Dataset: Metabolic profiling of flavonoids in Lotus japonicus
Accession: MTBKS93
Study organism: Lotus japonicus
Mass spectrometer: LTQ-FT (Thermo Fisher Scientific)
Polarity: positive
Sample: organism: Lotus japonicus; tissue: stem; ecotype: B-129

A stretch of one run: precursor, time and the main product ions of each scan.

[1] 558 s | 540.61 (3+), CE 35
Peak,mass,int
1,491.22,21
2,491.44,20
3,492.15,3
4,497.71,4
5,509.45,10
6,509.71,11
7,510.09,4
8,525.43,7
9,525.71,8
10,526.46,4
11,555.23,3
12,582.59,3
13,679.63,4
14,736.30,100
15,736.76,69
16,737.21,28
17,737.72,7

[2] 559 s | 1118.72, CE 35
Peak,mass,int
1,447.91,7
2,612.97,15
3,614.08,14
4,648.50,3
5,649.32,6
6,712.79,16
7,753.12,15
8,756.14,9
9,829.14,22
10,839.50,6
11,859.25,9
12,881.05,11
13,892.16,7
14,907.60,9
15,909.59,16
16,922.45,6
17,938.05,10
18,982.97,10
19,987.82,10
20,999.58,22
21,1005.21,14
22,1014.73,6
23,1018.78,10
24,1019.94,12
25,1020.40,9
26,1022.23,3
27,1023.22,10
28,1065.96,29
29,1068.68,8
30,1079.51,13
31,1081.06,15
32,1096.73,6
33,1100.73,21
34,1101.24,100

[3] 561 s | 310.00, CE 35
Peak,mass,int
1,161.91,9
2,163.02,6
3,163.95,6
4,174.91,5
5,176.90,6
6,178.92,26
7,179.95,28
8,180.91,18
9,201.86,14
10,202.91,4
11,203.82,26
12,204.89,3
13,208.04,8
14,209.03,9
15,210.01,5
16,211.01,4
17,224.78,3
18,228.92,4
19,233.92,7
20,234.97,4
21,239.82,4
22,243.96,35
23,244.94,17
24,245.94,58
25,246.90,17
26,266.82,7
27,267.86,63
28,268.83,7
29,280.93,12
30,281.91,100
31,282.91,10
32,290.86,4
33,291.09,4
34,292.10,3

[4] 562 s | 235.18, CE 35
Peak,mass,int
1,85.90,100
2,86.88,7

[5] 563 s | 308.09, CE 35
Peak,mass,int
1,130.00,7
2,161.93,24
3,174.87,4
4,178.92,100
5,179.94,7
6,201.88,8
7,207.94,4
8,208.95,5
9,232.96,16
10,243.98,32
11,244.92,9
12,245.96,7
13,265.91,22
14,279.89,31
15,280.91,5
16,281.93,6
17,290.05,5
18,298.50,5

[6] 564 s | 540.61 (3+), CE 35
Peak,mass,int
1,491.14,21
2,491.51,12
3,492.03,3
4,497.54,4
5,497.76,5
6,498.10,4
7,509.34,9
8,509.68,17
9,525.45,12
10,525.82,7
11,526.18,5
12,555.28,3
13,583.25,4
14,679.77,7
15,680.17,4
16,736.30,100
17,736.73,97
18,737.21,30
19,737.83,10

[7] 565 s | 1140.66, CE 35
Peak,mass,int
1,1010.55,4
2,1011.26,4
3,1054.53,3
4,1081.51,100
5,1082.54,64
6,1083.50,29
7,1084.28,6
8,1084.55,8
9,1111.55,5
10,1121.37,34
11,1121.57,37
12,1122.55,26
13,1123.55,14
14,1124.02,4
15,1124.40,4

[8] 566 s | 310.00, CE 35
Peak,mass,int
1,161.97,6
2,162.94,6
3,163.90,4
4,174.92,5
5,176.75,9
6,176.98,7
7,179.00,25
8,179.97,31
9,180.95,22
10,201.96,17
11,203.00,4
12,203.90,19
13,204.86,4
14,207.92,4
15,208.93,11
16,210.05,5
17,214.09,4
18,217.94,5
19,228.89,4
20,234.03,10
21,234.92,4
22,243.96,38
23,244.95,14
24,245.95,67
25,246.91,19
26,265.91,7
27,266.84,7
28,267.89,64
29,268.87,7
30,280.80,10
31,281.91,100
32,282.91,15
33,290.82,4
34,291.03,6
35,292.04,4
36,292.87,4

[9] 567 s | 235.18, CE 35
Peak,mass,int
1,85.96,100
2,86.94,5

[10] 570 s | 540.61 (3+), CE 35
Peak,mass,int
1,481.81,3
2,491.21,17
3,491.54,10
4,491.83,5
5,497.51,5
6,497.71,4
7,498.19,6
8,509.40,15
9,509.73,11
10,510.03,9
11,510.35,3
12,524.50,4
13,525.27,7
14,525.77,11
15,582.50,6
16,679.71,8
17,680.28,5
18,736.18,100
19,736.81,85
20,737.22,33
21,737.73,9

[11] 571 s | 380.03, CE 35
Peak,mass,int
1,201.91,5
2,219.00,39
3,309.83,13
4,310.87,37
5,311.86,100
6,312.86,15
7,363.00,4

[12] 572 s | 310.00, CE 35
Peak,mass,int
1,161.82,8
2,162.92,7
3,163.95,4
4,176.90,9
5,178.97,25
6,179.91,37
7,180.89,16
8,201.73,10
9,201.94,10
10,202.73,3
11,202.93,3
12,203.74,20
13,203.93,19
14,208.02,6
15,208.92,9
16,210.05,6
17,211.08,3
18,224.86,3
19,229.00,4
20,233.92,5
21,234.08,5
22,234.81,6
23,234.99,5
24,243.98,33
25,244.68,6
26,245.01,19
27,245.96,63
28,246.87,17
29,247.91,3
30,266.85,11
31,267.82,74
32,268.78,7
33,280.90,15
34,281.90,100
35,282.88,13
36,290.92,7

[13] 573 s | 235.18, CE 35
Peak,mass,int
1,85.92,100
2,86.90,6

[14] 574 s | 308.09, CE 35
Peak,mass,int
1,129.93,6
2,161.96,33
3,162.91,3
4,174.89,7
5,178.93,100
6,179.96,9
7,201.85,14
8,207.83,3
9,208.04,3
10,209.01,5
11,232.96,14
12,243.90,32
13,244.95,11
14,245.88,4
15,265.84,26
16,275.60,5
17,279.96,30
18,281.94,5
19,289.98,7
20,298.57,5

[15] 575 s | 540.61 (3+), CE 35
Peak,mass,int
1,491.16,15
2,491.43,16
3,491.81,8
4,497.81,7
5,498.14,4
6,509.45,9
7,509.80,8
8,510.06,5
9,525.37,5
10,525.69,5
11,525.91,4
12,680.09,4
13,680.32,5
14,736.36,100
15,736.71,68
16,737.26,29
17,737.73,8

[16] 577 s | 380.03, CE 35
Peak,mass,int
1,201.93,4
2,218.99,36
3,309.86,12
4,310.86,38
5,311.86,100
6,312.86,12

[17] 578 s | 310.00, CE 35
Peak,mass,int
1,161.92,10
2,162.96,9
3,164.00,7
4,174.95,6
5,176.86,10
6,177.07,7
7,178.95,22
8,179.92,30
9,180.84,23
10,201.80,12
11,202.79,8
12,203.85,28
13,207.96,9
14,208.97,7
15,209.84,4
16,210.00,5
17,210.87,7
18,214.04,5
19,217.96,4
20,233.93,4
21,235.00,7
22,239.70,4
23,243.91,41
24,244.95,25
25,245.91,80
26,246.92,24
27,266.76,9
28,267.78,68
29,268.82,7
30,280.97,16
31,281.88,100
32,282.78,10
33,283.04,10
34,290.89,8
35,291.07,8
36,291.96,4

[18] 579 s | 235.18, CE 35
Peak,mass,int
1,85.92,100
2,86.95,5

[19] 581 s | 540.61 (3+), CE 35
Peak,mass,int
1,481.91,4
2,491.21,18
3,491.71,6
4,491.99,4
5,497.67,5
6,498.22,3
7,509.47,11
8,509.76,11
9,525.46,7
10,525.75,5
11,582.55,4
12,582.72,4
13,583.05,3
14,626.23,3
15,679.68,8
16,680.22,4
17,736.31,100
18,736.73,75
19,737.20,49
20,737.71,10

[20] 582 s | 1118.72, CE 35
Peak,mass,int
1,483.86,6
2,614.15,4
3,648.12,9
4,791.85,9
5,810.75,13
6,828.15,6
7,858.70,6
8,910.25,8
9,926.67,4
10,971.55,7
11,974.69,6
12,987.85,8
13,991.67,14
14,1004.32,7
15,1018.86,13
16,1020.76,6
17,1027.27,9
18,1044.12,19
19,1045.03,11
20,1050.23,8
21,1053.69,7
22,1068.00,5
23,1098.39,4
24,1098.85,3
25,1100.86,22
26,1101.42,100

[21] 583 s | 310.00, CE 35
Peak,mass,int
1,161.90,3
2,162.82,3
3,163.00,4
4,176.92,12
5,179.00,12
6,179.97,20
7,180.91,9
8,181.91,5
9,201.84,13
10,202.83,4
11,203.89,21
12,208.05,7
13,209.00,9
14,210.03,5
15,210.97,4
16,233.93,5
17,239.82,5
18,243.92,34
19,244.98,17
20,245.91,69
21,246.94,17
22,266.82,6
23,267.82,59
24,268.84,6
25,280.71,9
26,280.97,9
27,281.83,100
28,282.93,10
29,290.95,6

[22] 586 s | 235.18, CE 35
Peak,mass,int
1,85.97,100
2,86.97,6

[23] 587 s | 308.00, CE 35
Peak,mass,int
1,129.89,5
2,161.91,21
3,174.98,6
4,178.92,100
5,179.96,11
6,201.84,14
7,207.99,8
8,209.04,7
9,232.90,17
10,243.96,45
11,244.91,12
12,265.87,33
13,266.84,4
14,279.90,55
15,280.94,3
16,290.03,4
17,290.97,5
18,298.50,7

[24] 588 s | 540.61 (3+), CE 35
Peak,mass,int
1,491.14,13
2,491.57,12
3,497.46,4
4,509.56,14
5,510.00,6
6,525.47,9
7,525.66,8
8,582.64,4
9,679.69,4
10,679.90,3
11,736.30,100
12,736.73,63
13,737.26,25

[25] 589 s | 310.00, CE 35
Peak,mass,int
1,161.95,5
2,174.92,4
3,176.91,8
4,179.03,13
5,179.99,12
6,180.96,9
7,201.87,11
8,203.00,5
9,203.91,20
10,207.85,5
11,208.97,9
12,209.98,4
13,210.98,4
14,224.92,3
15,228.96,3
16,239.94,3
17,243.94,27
18,244.92,18
19,245.08,18
20,246.00,60
21,246.98,17
22,265.87,3
23,266.80,5
24,267.83,46
25,268.93,7
26,280.98,10
27,281.92,100
28,282.94,8
29,290.84,3

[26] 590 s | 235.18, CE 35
Peak,mass,int
1,85.94,100
2,86.91,5

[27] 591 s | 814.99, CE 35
Peak,mass,int
1,242.12,6
2,243.96,5
3,341.68,3
4,343.80,12
5,343.99,14
6,344.80,4
7,345.90,18
8,437.91,58
9,438.71,5
10,438.96,10
11,439.91,100
12,440.79,8
13,441.06,6
14,441.74,16
15,441.94,18
16,455.45,4
17,457.11,3
18,457.61,12
19,531.94,8
20,532.82,5
21,533.81,12
22,554.09,3
23,603.72,3
24,617.00,4
25,618.96,7
26,620.18,4
27,675.57,4
28,715.12,5
29,720.73,4
30,722.76,4
31,722.92,4
32,739.14,5
33,739.68,3
34,778.41,3
35,795.83,5
36,796.38,4

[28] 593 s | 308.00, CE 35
Peak,mass,int
1,129.83,6
2,130.02,6
3,161.92,28
4,174.87,9
5,178.91,100
6,179.92,7
7,201.85,28
8,207.94,8
9,208.98,8
10,215.92,3
11,232.96,16
12,242.50,4
13,243.91,88
14,244.91,22
15,265.81,47
16,266.88,7
17,269.58,3
18,275.45,4
19,279.90,73
20,280.65,4
21,280.96,11
22,289.88,5
23,290.09,5
24,291.02,5
25,298.64,4

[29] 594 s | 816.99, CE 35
Peak,mass,int
1,242.05,11
2,244.02,6
3,343.90,12
4,345.92,18
5,347.75,13
6,385.13,3
7,437.93,43
8,438.89,6
9,439.89,100
10,440.91,14
11,441.85,36
12,442.64,4
13,442.87,5
14,444.09,3
15,455.74,4
16,457.28,6
17,457.68,5
18,459.24,4
19,531.84,5
20,532.14,4
21,532.94,3
22,533.87,11
23,534.83,3
24,535.84,8
25,619.01,4
26,621.02,7
27,720.72,4

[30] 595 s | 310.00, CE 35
Peak,mass,int
1,161.99,4
2,174.67,3
3,174.87,4
4,176.98,8
5,178.94,10
6,179.95,14
7,180.73,4
8,180.96,7
9,201.87,15
10,202.76,4
11,203.86,18
12,208.03,7
13,209.00,11
14,209.95,6
15,211.00,4
16,239.80,5
17,243.91,39
18,244.91,23
19,245.92,62
20,246.92,18
21,266.75,4
22,266.91,6
23,267.82,62
24,268.81,6
25,280.99,12
26,281.92,100
27,282.95,11

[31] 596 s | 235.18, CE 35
Peak,mass,int
1,85.95,100
2,86.93,6

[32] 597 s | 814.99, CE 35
Peak,mass,int
1,241.93,10
2,243.96,4
3,343.85,15
4,345.95,16
5,347.86,5
6,437.89,87
7,438.87,13
8,439.87,100
9,440.90,7
10,441.90,24
11,455.25,6
12,455.54,4
13,455.97,3
14,456.88,5
15,457.29,6
16,457.55,10
17,531.46,6
18,531.65,8
19,531.90,14
20,532.89,5
21,533.57,4
22,533.94,15
23,535.53,3
24,572.13,3
25,618.08,4
26,618.54,3
27,618.88,8
28,619.08,9
29,721.03,3
30,760.06,5
31,796.29,4

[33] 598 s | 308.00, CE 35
Peak,mass,int
1,129.89,8
2,130.08,5
3,144.01,4
4,161.86,31
5,174.86,12
6,178.99,100
7,179.92,12
8,201.91,32
9,202.90,3
10,207.98,8
11,208.96,14
12,215.91,4
13,232.97,18
14,237.89,4
15,242.44,4
16,243.99,85
17,244.95,25
18,265.90,56
19,266.87,7
20,269.45,3
21,272.06,3
22,275.38,3
23,275.54,3
24,279.92,94
25,280.87,8
26,288.91,5
27,290.04,4
28,290.86,5
29,291.09,5
30,298.46,8

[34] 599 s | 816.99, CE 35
Peak,mass,int
1,241.87,9
2,244.12,4
3,343.83,4
4,344.00,6
5,345.00,3
6,345.86,20
7,347.69,6
8,347.91,5
9,437.91,42
10,438.91,10
11,439.91,100
12,440.84,19
13,441.87,45
14,442.73,6
15,443.82,6
16,443.98,6
17,456.68,4
18,457.49,7
19,458.75,3
20,459.28,6
21,459.49,5
22,531.65,4
23,531.98,9
24,532.71,3
25,533.73,14
26,533.99,14
27,535.97,5
28,618.84,8
29,620.94,4
30,680.09,6
31,724.66,4
32,743.24,3
33,770.94,3
34,777.82,4
35,786.36,6

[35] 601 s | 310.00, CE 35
Peak,mass,int
1,162.93,3
2,174.86,5
3,176.86,10
4,178.99,6
5,179.83,6
6,180.03,8
7,180.99,6
8,201.91,10
9,202.90,4
10,203.97,23
11,208.00,8
12,208.99,9
13,209.99,4
14,211.00,5
15,239.97,4
16,243.92,34
17,244.99,23
18,245.96,61
19,246.98,17
20,248.04,3
21,266.87,8
22,267.83,56
23,268.87,6
24,280.92,13
25,281.96,100
26,282.95,11

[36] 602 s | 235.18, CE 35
Peak,mass,int
1,85.95,100
2,86.92,5

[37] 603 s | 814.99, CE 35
Peak,mass,int
1,241.92,7
2,242.09,7
3,243.82,5
4,244.04,6
5,316.86,5
6,341.80,7
7,343.78,26
8,345.97,15
9,347.92,4
10,437.87,100
11,438.83,13
12,439.16,10
13,439.86,99
14,440.91,11
15,441.89,35
16,455.34,7
17,455.71,6
18,455.91,4
19,457.26,8
20,457.62,7
21,531.74,7
22,531.99,10
23,533.12,3
24,533.92,19
25,535.59,4
26,597.94,4
27,616.91,5
28,618.10,4
29,618.87,4
30,619.12,4
31,620.92,4
32,738.79,7
33,768.45,3
34,796.05,3
35,796.16,4
36,796.37,3

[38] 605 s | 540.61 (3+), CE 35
Peak,mass,int
1,409.08,3
2,491.10,12
3,491.41,11
4,497.73,5
5,498.07,3
6,509.38,8
7,509.63,9
8,525.32,6
9,525.64,4
10,525.82,4
11,525.99,4
12,679.70,3
13,679.96,4
14,736.31,100
15,736.73,83
16,737.27,28
17,737.77,6

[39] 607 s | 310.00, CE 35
Peak,mass,int
1,174.93,6
2,176.90,10
3,178.96,11
4,179.97,11
5,180.88,8
6,201.86,15
7,202.88,4
8,203.90,20
9,204.89,5
10,207.91,9
11,208.99,13
12,210.00,5
13,211.00,4
14,217.99,4
15,234.87,3
16,239.92,7
17,243.91,39
18,244.91,23
19,245.92,80
20,246.83,17
21,247.03,16
22,262.97,3
23,266.86,9
24,267.82,67
25,268.65,3
26,268.87,5
27,279.87,3
28,280.95,23
29,281.92,100
30,282.94,9
31,290.97,5

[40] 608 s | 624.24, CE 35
Peak,mass,int
1,284.85,26
2,294.81,4
3,322.72,4
4,342.82,4
5,380.84,3
6,403.03,4
7,416.39,5
8,416.77,6
9,419.00,3
10,423.24,3
11,426.59,4
12,446.00,7
13,454.37,7
14,456.73,11
15,474.72,38
16,535.00,4
17,559.30,4
18,588.78,12
19,592.12,4
20,604.98,3
21,606.67,100
